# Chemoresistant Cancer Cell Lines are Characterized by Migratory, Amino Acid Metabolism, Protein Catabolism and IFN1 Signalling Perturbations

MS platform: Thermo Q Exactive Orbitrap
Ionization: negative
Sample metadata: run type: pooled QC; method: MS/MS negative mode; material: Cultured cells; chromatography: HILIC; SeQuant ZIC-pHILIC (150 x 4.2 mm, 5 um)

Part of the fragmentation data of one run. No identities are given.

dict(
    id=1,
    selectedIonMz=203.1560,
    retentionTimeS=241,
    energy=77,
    peaks=[(92.068,11),(105.936,9),(116.038,4),(117.855,4),(119.838,4),(123.902,67),(155.144,7),(156.147,65),(157.150,6),(184.142,23),(189.065,4),(200.138,11),(203.155,100)]
)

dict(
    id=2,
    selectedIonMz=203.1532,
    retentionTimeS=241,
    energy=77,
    peaks=[(105.936,13),(123.902,59),(154.132,4),(155.144,11),(156.147,69),(157.150,7),(184.142,28),(185.145,4),(200.137,12),(203.155,100)]
)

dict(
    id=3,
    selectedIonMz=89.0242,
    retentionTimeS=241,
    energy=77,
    peaks=[(68.437,2),(71.014,4),(89.024,100)]
)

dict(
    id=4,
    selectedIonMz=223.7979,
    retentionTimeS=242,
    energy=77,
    peaks=[(81.034,3),(83.050,3),(123.902,99),(125.900,100),(132.867,2),(134.865,2),(223.798,5)]
)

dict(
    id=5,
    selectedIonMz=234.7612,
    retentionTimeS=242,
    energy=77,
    peaks=[(132.868,18),(134.865,100),(136.863,46)]
)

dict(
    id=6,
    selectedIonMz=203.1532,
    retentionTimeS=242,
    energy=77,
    peaks=[(92.067,11),(105.936,7),(123.902,43),(155.144,14),(156.147,65),(157.151,5),(159.185,4),(182.792,5),(184.142,21),(188.998,5),(200.136,12),(203.155,100)]
)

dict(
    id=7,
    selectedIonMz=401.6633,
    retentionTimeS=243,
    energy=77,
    peaks=[(114.936,16),(116.934,3),(123.902,3),(155.144,5),(183.139,2),(201.149,100),(203.868,5),(205.867,3),(212.835,4),(214.832,4),(283.264,7)]
)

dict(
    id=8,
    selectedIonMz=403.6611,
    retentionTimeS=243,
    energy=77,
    peaks=[(114.936,4),(116.934,3),(155.144,5),(201.149,100),(202.153,14),(205.867,2)]
)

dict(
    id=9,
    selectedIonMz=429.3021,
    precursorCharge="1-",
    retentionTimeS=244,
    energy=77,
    peaks=[(60.993,3),(98.934,3),(100.905,4),(155.144,4),(183.139,3),(201.149,100),(202.153,14),(225.185,3),(226.149,2),(227.145,7),(359.371,2)]
)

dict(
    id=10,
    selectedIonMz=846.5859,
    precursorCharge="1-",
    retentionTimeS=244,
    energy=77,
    peaks=[(71.014,5),(78.959,100),(92.069,2),(96.969,3),(125.001,15),(152.996,7),(179.011,2),(281.248,62),(282.252,11)]
)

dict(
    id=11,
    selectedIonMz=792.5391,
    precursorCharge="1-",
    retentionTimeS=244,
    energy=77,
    peaks=[(71.014,3),(78.959,100),(92.065,3),(125.001,10),(152.996,4),(227.201,6),(253.217,15),(254.220,4),(255.233,17),(256.236,3),(281.248,7)]
)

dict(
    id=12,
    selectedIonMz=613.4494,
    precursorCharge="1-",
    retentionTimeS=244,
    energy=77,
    peaks=[(78.959,5),(92.068,10),(155.143,5),(183.138,7),(201.149,100),(202.152,15),(226.149,8),(227.146,43),(228.149,5),(255.232,2),(367.304,3),(410.292,5),(411.292,26),(412.295,8),(599.211,2)]
)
